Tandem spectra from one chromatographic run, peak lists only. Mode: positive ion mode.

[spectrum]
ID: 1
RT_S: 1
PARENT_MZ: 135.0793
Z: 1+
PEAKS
<56.0378, 1>
<68.0377, 1>
<83.0247, 3>
<84.0325, 13>
<93.0453, 100>
<94.0531, 76>
<95.0611, 2>
<107.0497, 1>
<135.0792, 63>

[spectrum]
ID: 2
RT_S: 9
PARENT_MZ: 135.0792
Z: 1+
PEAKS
<68.0378, 2>
<81.0455, 1>
<83.0247, 4>
<84.0325, 13>
<93.0453, 100>
<94.0531, 82>
<95.0610, 2>
<107.0495, 1>
<135.0792, 61>

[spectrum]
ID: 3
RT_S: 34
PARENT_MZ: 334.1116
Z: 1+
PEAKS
<99.9389, 3>
<119.9443, 4>
<155.0332, 20>
<202.0694, 100>
<334.1109, 56>

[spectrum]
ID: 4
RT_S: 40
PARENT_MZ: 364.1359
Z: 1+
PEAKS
<77.0132, 4>
<96.0867, 4>
<114.0166, 4>
<167.0699, 12>
<185.0813, 6>
<202.0837, 13>
<219.9332, 4>
<249.0101, 5>
<364.1360, 100>

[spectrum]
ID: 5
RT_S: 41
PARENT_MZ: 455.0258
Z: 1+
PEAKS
<117.0331, 3>
<135.0439, 10>
<145.0281, 12>
<163.0386, 100>
<164.0419, 6>
<234.9680, 13>
<252.9785, 25>
<276.9750, 8>
<302.9937, 5>
<330.9916, 7>
<345.0036, 3>
<363.0142, 5>
<391.0115, 3>
<409.0195, 27>

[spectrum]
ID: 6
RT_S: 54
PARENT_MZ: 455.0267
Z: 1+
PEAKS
<117.0340, 4>
<135.0443, 12>
<139.0394, 4>
<145.0285, 14>
<163.0391, 100>
<234.9688, 11>
<252.9796, 25>
<302.9944, 6>
<317.0853, 4>
<319.0805, 4>
<330.9898, 6>
<335.0947, 5>
<337.0923, 4>
<409.0219, 24>

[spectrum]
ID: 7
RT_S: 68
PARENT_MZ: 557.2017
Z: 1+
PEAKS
<137.0599, 11>
<188.0800, 7>
<203.0247, 9>
<214.7716, 7>
<239.0241, 17>
<257.0345, 18>
<280.7042, 7>
<342.1400, 12>
<382.0672, 7>
<409.0796, 13>
<417.0454, 7>
<451.0945, 21>
<479.7860, 7>
<557.2017, 100>

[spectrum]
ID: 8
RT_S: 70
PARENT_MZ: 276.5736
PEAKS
<83.0499, 8>
<91.0549, 8>
<98.9760, 8>
<116.9863, 6>
<119.0495, 19>
<131.0019, 6>
<147.0443, 100>
<148.0478, 8>
<149.0126, 6>
<170.0531, 6>
<185.0127, 6>
<203.0229, 19>
<221.0333, 6>
<245.0337, 7>

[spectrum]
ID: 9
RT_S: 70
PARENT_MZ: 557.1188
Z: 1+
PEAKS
<175.0278, 18>
<185.0126, 19>
<203.0224, 44>
<221.0344, 12>
<239.0224, 54>
<257.0335, 73>
<303.0562, 11>
<321.0641, 39>
<349.0584, 20>
<367.0711, 13>
<409.0800, 68>
<427.0921, 17>
<451.0923, 100>
<469.0993, 12>

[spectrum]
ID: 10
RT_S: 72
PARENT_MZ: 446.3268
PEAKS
<59.9295, 1>
<77.9332, 1>
<94.9611, 1>
<98.0968, 4>
<117.0336, 2>
<145.0287, 14>
<146.0316, 11>
<150.0629, 1>
<177.0546, 38>
<178.0580, 36>
<247.1284, 1>
<354.0888, 1>
<401.8162, 1>
<446.3262, 100>

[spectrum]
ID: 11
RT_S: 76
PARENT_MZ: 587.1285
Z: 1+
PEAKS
<147.0438, 13>
<175.0279, 21>
<185.0118, 16>
<203.0226, 42>
<221.0332, 12>
<269.0328, 56>
<287.0434, 89>
<351.0739, 27>
<379.0698, 13>
<397.0815, 15>
<421.0817, 12>
<439.0906, 60>
<457.1016, 20>
<481.1005, 100>

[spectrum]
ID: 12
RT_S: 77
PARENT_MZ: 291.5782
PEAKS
<98.9757, 8>
<116.9862, 8>
<117.0335, 14>
<131.0018, 14>
<145.0284, 39>
<149.0117, 11>
<149.0589, 5>
<177.0546, 100>
<178.0582, 6>
<185.0113, 7>
<203.0226, 25>
<245.0330, 11>
<263.0428, 6>
<280.0700, 6>

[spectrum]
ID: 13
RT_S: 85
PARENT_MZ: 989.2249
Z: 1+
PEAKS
<84.9603, 31>
<203.0228, 16>
<253.0390, 46>
<257.0331, 17>
<277.0378, 31>
<295.0479, 38>
<303.0535, 30>
<321.0637, 26>
<323.0433, 19>
<345.0272, 45>
<349.0586, 19>
<363.0387, 25>
<781.1645, 100>
<943.2210, 25>

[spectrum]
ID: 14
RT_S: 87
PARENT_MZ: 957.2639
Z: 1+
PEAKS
<229.7624, 3>
<271.0611, 4>
<293.0418, 39>
<311.0532, 17>
<323.0529, 4>
<455.0970, 6>
<468.8426, 3>
<473.1057, 23>
<507.1469, 17>
<777.1981, 19>
<795.2090, 9>
<939.2513, 18>
<957.2632, 100>

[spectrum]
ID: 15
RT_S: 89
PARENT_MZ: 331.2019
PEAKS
<117.0339, 6>
<145.0285, 42>
<146.0319, 41>
<150.0630, 4>
<160.0758, 17>
<175.8759, 2>
<177.0547, 82>
<178.0581, 100>
<185.0829, 3>
<186.0933, 3>
<302.1758, 10>
<313.1265, 26>
<314.1750, 34>
<331.2023, 9>

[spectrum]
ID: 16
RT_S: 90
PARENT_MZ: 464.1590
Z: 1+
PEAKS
<103.0546, 10>
<131.0493, 100>
<163.0753, 47>

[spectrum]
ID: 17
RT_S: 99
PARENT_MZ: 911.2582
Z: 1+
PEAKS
<147.0440, 17>
<177.0535, 6>
<229.2514, 5>
<235.1245, 5>
<271.0601, 9>
<408.2188, 7>
<456.1023, 11>
<749.2069, 18>
<911.2559, 100>

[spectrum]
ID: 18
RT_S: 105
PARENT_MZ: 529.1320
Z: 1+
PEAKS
<112.1130, 5>
<130.1108, 4>
<163.0392, 6>
<220.0967, 6>
<222.1129, 16>
<293.1860, 6>
<346.8543, 5>
<429.5263, 6>
<529.1315, 100>

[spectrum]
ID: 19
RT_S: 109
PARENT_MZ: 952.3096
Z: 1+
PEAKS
<69.0342, 6>
<83.0500, 14>
<119.0497, 6>
<127.1700, 3>
<147.0441, 100>
<202.7678, 3>
<269.0451, 4>
<275.0920, 8>
<286.0511, 3>
<287.0547, 8>
<293.1018, 36>
<296.2843, 3>
<457.0628, 3>

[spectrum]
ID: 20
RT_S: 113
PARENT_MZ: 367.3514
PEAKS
<58.0660, 2>
<69.0708, 3>
<81.0341, 4>
<100.1125, 100>
<101.1158, 34>
<126.1279, 4>
<367.3510, 78>

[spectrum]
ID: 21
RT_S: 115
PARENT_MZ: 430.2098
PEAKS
<123.0442, 100>
<124.0476, 4>
<148.8755, 4>
<165.0542, 12>
<222.1124, 31>
<293.1855, 11>
<348.1859, 8>
<430.2097, 8>

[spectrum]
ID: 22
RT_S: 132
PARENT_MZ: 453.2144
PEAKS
<55.9353, 8>
<98.0967, 8>
<144.9585, 15>
<161.9599, 5>
<162.9694, 15>
<173.9611, 5>
<176.9842, 5>
<185.9619, 5>
<199.9769, 8>
<217.9875, 6>
<259.9985, 5>
<287.9929, 10>
<398.3417, 100>
<399.3454, 18>

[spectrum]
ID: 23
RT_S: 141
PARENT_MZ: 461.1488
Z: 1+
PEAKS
<56.9651, 3>
<112.9914, 7>
<131.0018, 13>
<149.0124, 9>
<207.0332, 3>
<225.0435, 12>
<285.0786, 4>
<301.0751, 2>
<303.0907, 7>
<341.1060, 35>
<359.1147, 4>
<397.1332, 5>
<415.1428, 100>
<461.1496, 25>

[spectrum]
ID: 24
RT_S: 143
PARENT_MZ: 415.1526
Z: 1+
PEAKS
<69.0706, 35>
<109.1016, 71>
<125.0962, 100>
<145.1014, 73>
<169.1218, 44>
<171.1163, 34>
<271.2064, 88>
<341.1046, 62>
<356.9581, 33>
<397.3101, 72>

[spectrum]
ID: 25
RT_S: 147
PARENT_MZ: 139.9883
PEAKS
<56.9657, 4>
<57.9357, 4>
<74.0974, 100>
<91.9693, 2>
<100.1384, 2>
<111.9688, 2>
<114.0895, 11>
<114.9409, 2>
<116.9725, 23>

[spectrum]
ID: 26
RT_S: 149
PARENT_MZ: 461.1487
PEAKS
<91.9697, 5>
<112.9915, 3>
<131.0016, 12>
<149.0120, 13>
<219.9163, 3>
<225.0434, 15>
<243.0540, 3>
<285.0793, 3>
<303.0910, 7>
<341.1053, 33>
<359.1165, 5>
<397.1346, 3>
<415.1425, 100>
<461.1494, 58>

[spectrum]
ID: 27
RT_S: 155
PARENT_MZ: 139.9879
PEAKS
<56.9657, 5>
<57.9356, 4>
<70.9423, 1>
<74.0972, 100>
<98.9847, 2>
<111.9686, 1>
<114.0892, 13>
<116.9721, 21>
<129.9789, 2>

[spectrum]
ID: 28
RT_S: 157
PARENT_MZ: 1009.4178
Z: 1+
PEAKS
<91.9632, 4>
<384.1538, 4>
<389.1594, 4>
<429.1744, 7>
<434.1814, 13>
<543.2372, 3>
<554.2371, 4>
<570.2347, 3>
<598.2291, 10>
<615.2561, 3>
<688.4848, 3>
<736.3116, 3>
<823.3362, 11>
<1009.4163, 100>

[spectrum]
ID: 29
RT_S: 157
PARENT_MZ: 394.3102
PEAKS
<56.0341, 2>
<112.9198, 2>
<132.1771, 3>
<135.0804, 56>
<209.1169, 58>
<253.0455, 2>
<330.3319, 3>
<394.3098, 100>

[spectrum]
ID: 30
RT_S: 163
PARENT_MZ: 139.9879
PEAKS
<56.9657, 6>
<57.9356, 5>
<74.0972, 100>
<98.9844, 2>
<114.0892, 14>
<116.9721, 24>
<122.0602, 1>
<129.9790, 2>
<139.9878, 1>

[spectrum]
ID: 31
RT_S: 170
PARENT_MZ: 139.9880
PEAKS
<56.9656, 5>
<57.9358, 4>
<74.0972, 100>
<114.0893, 14>
<116.9722, 25>
<129.9791, 1>
<139.9881, 1>

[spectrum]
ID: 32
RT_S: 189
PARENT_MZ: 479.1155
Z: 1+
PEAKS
<72.8866, 3>
<79.0615, 3>
<126.8320, 3>
<131.0014, 4>
<149.0120, 3>
<152.0580, 3>
<225.0423, 4>
<294.7906, 3>
<318.1689, 4>
<341.1066, 19>
<367.1221, 7>
<397.1322, 16>
<433.1089, 10>
<479.1156, 100>

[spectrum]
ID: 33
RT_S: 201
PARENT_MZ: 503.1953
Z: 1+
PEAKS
<56.9655, 5>
<97.0237, 5>
<131.0017, 15>
<148.0042, 11>
<149.0125, 9>
<207.0317, 6>
<222.0558, 5>
<225.0428, 12>
<282.0602, 5>
<316.1843, 5>
<341.1064, 28>
<383.1521, 19>
<457.1895, 100>
<503.1956, 10>

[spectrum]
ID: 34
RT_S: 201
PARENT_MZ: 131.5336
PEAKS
<56.9655, 5>
<60.0452, 4>
<62.9299, 3>
<71.9300, 3>
<86.0970, 23>
<87.0045, 4>
<88.0048, 72>
<88.0236, 14>
<97.0100, 100>
<99.0036, 4>
<106.0152, 14>
<115.9643, 26>
<116.9720, 7>
<122.0192, 10>

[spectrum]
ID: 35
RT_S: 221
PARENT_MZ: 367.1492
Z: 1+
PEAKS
<58.0277, 2>
<128.9780, 2>
<140.9143, 2>
<238.1532, 2>
<289.6991, 2>
<315.8845, 2>
<317.0296, 2>
<331.1729, 4>
<343.8820, 3>
<367.1491, 100>

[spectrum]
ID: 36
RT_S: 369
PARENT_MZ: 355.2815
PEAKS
<214.8739, 3>
<218.8683, 9>
<229.9542, 3>
<236.8801, 2>
<276.8721, 3>
<308.9003, 24>
<326.9100, 5>
<331.9166, 11>
<355.2815, 100>

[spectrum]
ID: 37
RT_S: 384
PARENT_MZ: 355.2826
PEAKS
<71.0897, 4>
<138.8602, 5>
<167.0055, 4>
<214.2662, 5>
<218.8697, 10>
<308.9011, 22>
<331.9166, 11>
<355.2824, 100>

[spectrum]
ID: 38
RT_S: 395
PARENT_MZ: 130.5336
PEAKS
<59.0613, 2>
<60.0453, 1>
<72.0816, 4>
<72.9379, 3>
<74.0974, 2>
<77.9995, 3>
<84.0452, 3>
<85.0768, 2>
<87.0048, 100>
<90.9484, 1>
<96.0100, 22>
<107.9510, 2>
<110.0206, 1>
<113.9641, 25>

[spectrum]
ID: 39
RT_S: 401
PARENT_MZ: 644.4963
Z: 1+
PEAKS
<69.9325, 5>
<89.0605, 100>
<90.8808, 5>
<90.9772, 7>
<111.9312, 6>
<133.0864, 36>
<138.9941, 6>
<177.1128, 14>
<247.1423, 6>
<307.0207, 6>
<308.1392, 5>
<459.2774, 30>
<524.6853, 6>
<644.4926, 25>

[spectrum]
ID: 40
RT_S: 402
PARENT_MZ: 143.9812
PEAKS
<55.0552, 9>
<58.9435, 8>
<59.0613, 9>
<60.0453, 8>
<72.0818, 26>
<81.0707, 9>
<86.0972, 5>
<98.0971, 100>
<102.0668, 6>
<116.1074, 5>
<116.9723, 58>
<117.9802, 16>
<120.9653, 22>
<132.9672, 5>

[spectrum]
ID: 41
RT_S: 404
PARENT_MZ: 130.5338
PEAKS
<59.0614, 2>
<72.0817, 4>
<72.9379, 3>
<77.9995, 4>
<84.0452, 2>
<85.0769, 3>
<87.0048, 100>
<89.9406, 2>
<96.0100, 20>
<99.0141, 1>
<100.0764, 2>
<107.9512, 3>
<110.0207, 1>
<113.9642, 28>

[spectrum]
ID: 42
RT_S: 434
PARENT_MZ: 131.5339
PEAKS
<62.9300, 19>
<85.0767, 15>
<86.0971, 4>
<87.0046, 4>
<88.0049, 82>
<89.9406, 3>
<97.0101, 100>
<100.0142, 3>
<100.0762, 3>
<106.0153, 12>
<107.9510, 6>
<115.9645, 23>
<116.9724, 9>
<121.9665, 17>

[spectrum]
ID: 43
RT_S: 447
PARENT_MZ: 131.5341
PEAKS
<62.9301, 14>
<78.9995, 4>
<85.0770, 14>
<86.0974, 3>
<88.0051, 77>
<89.9410, 5>
<91.0299, 7>
<97.0104, 100>
<106.0156, 10>
<107.9512, 6>
<111.0210, 4>
<115.9647, 24>
<116.9728, 7>
<121.9666, 10>

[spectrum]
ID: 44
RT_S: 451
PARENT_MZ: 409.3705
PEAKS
<57.0707, 100>
<89.0601, 18>
<133.0857, 6>
<195.1224, 14>
<196.1261, 7>
<233.1526, 5>
<233.1888, 5>
<241.1208, 15>
<247.2058, 10>
<281.1894, 6>
<297.1845, 12>
<309.2209, 6>
<353.2462, 11>
<381.3150, 6>

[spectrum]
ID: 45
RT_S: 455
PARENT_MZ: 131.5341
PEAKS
<62.9300, 12>
<78.9996, 3>
<85.0769, 12>
<86.0973, 3>
<88.0050, 75>
<89.9407, 3>
<91.0299, 28>
<97.0103, 100>
<106.0155, 10>
<107.9512, 6>
<111.0208, 5>
<115.9646, 23>
<116.9725, 9>
<121.9667, 9>

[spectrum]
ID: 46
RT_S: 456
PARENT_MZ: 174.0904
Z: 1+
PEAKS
<52.0192, 2>
<65.0270, 12>
<92.0377, 81>
<94.0534, 1>
<106.0531, 14>
<107.0481, 2>
<111.0558, 3>
<124.0275, 1>
<132.0562, 4>
<133.0638, 59>
<134.0712, 2>
<147.0793, 10>
<159.0667, 1>
<174.0904, 100>

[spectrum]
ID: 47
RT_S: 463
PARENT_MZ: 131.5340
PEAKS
<62.9300, 8>
<78.9995, 3>
<85.0769, 9>
<88.0050, 77>
<89.9408, 4>
<91.0299, 33>
<97.0103, 100>
<100.0145, 3>
<106.0154, 11>
<107.9512, 5>
<111.0208, 3>
<115.9646, 24>
<116.9725, 10>
<121.9666, 7>

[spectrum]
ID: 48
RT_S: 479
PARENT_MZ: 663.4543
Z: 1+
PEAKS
<57.0709, 29>
<147.1174, 5>
<251.0473, 6>
<327.0784, 54>
<342.9657, 2>
<347.0051, 3>
<383.1408, 53>
<439.1471, 4>
<439.2041, 58>
<495.2664, 100>
<501.0715, 3>
<551.3293, 31>
<607.3906, 44>
<663.4545, 62>

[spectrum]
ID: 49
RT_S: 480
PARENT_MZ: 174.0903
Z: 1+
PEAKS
<52.0190, 2>
<65.0269, 9>
<68.0377, 1>
<92.0376, 69>
<96.0324, 1>
<106.0531, 12>
<110.0476, 1>
<111.0555, 2>
<132.0557, 3>
<133.0636, 51>
<147.0793, 10>
<159.0659, 1>
<174.0902, 100>

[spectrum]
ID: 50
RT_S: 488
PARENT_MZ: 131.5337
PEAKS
<62.9299, 4>
<78.9992, 2>
<85.0767, 5>
<88.0048, 67>
<91.0297, 59>
<97.0101, 100>
<106.0152, 13>
<107.9510, 3>
<111.0205, 4>
<111.0282, 3>
<113.9639, 3>
<115.9644, 22>
<116.9723, 9>
<121.9664, 4>

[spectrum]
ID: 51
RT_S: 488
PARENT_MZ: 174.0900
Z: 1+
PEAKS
<52.0190, 2>
<60.0705, 1>
<65.0269, 9>
<68.0376, 2>
<92.0375, 68>
<106.0529, 12>
<111.0555, 2>
<132.0556, 3>
<133.0635, 58>
<134.0717, 1>
<147.0789, 8>
<174.0900, 100>

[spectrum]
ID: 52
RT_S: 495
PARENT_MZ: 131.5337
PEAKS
<62.9299, 3>
<78.9994, 2>
<85.0768, 3>
<88.0048, 66>
<91.0297, 46>
<97.0101, 100>
<100.0142, 2>
<106.0152, 12>
<111.0205, 3>
<113.9638, 2>
<115.9643, 23>
<116.9723, 9>
<121.9664, 2>
<128.9508, 2>

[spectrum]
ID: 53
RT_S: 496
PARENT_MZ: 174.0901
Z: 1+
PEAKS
<52.0191, 2>
<65.0268, 12>
<92.0375, 78>
<106.0530, 14>
<107.0485, 1>
<111.0556, 2>
<132.0556, 4>
<133.0636, 56>
<147.0792, 10>
<150.0659, 1>
<159.0665, 1>
<165.0090, 1>
<174.0900, 100>

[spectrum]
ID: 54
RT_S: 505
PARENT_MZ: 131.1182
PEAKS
<57.9358, 2>
<78.9995, 3>
<86.0608, 1>
<87.0048, 3>
<88.0049, 95>
<97.0101, 100>
<100.0762, 3>
<106.0153, 7>
<111.0207, 2>
<115.9645, 30>
<116.9723, 10>

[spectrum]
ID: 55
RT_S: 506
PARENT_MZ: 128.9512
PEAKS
<69.9347, 2>
<70.9426, 3>
<77.0017, 5>
<85.0075, 20>
<86.0071, 100>
<87.0562, 2>
<88.9530, 2>
<94.0127, 6>
<95.0123, 22>
<109.0227, 3>
<111.9688, 24>
<112.1000, 30>
<122.0196, 2>
<123.9657, 4>

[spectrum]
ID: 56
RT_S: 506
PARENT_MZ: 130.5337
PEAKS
<71.9302, 1>
<72.9380, 3>
<77.9994, 5>
<87.0047, 100>
<90.9483, 2>
<96.0099, 14>
<99.0142, 1>
<100.0762, 1>
<107.9509, 1>
<108.9587, 1>
<113.9641, 27>
<125.9612, 2>

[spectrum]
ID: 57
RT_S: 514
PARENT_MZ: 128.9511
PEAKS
<69.9346, 7>
<70.9425, 4>
<77.0015, 3>
<83.0497, 3>
<86.0071, 100>
<87.0559, 4>
<87.9452, 3>
<88.9530, 3>
<95.0123, 22>
<105.9557, 5>
<106.9633, 3>
<111.9687, 24>
<112.0999, 9>
<123.9659, 20>

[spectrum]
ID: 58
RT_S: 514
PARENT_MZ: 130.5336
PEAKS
<71.9302, 4>
<72.9379, 3>
<77.9994, 4>
<87.0047, 100>
<89.9405, 3>
<90.9483, 2>
<96.0099, 15>
<99.0144, 1>
<107.9509, 3>
<108.9588, 1>
<113.9641, 26>
<125.9612, 7>

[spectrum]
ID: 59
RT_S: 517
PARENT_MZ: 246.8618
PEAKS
<56.0849, 6>
<118.1485, 7>
<180.8886, 12>
<190.0634, 11>
<190.9160, 7>
<199.0648, 6>
<208.8836, 17>
<219.0905, 100>
<226.8937, 63>

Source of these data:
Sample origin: Solanum tuberosum
MS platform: Orbitrap
Material: tuber skin (periderm)
Extract: methanol with 1% acetic acid
Keywords: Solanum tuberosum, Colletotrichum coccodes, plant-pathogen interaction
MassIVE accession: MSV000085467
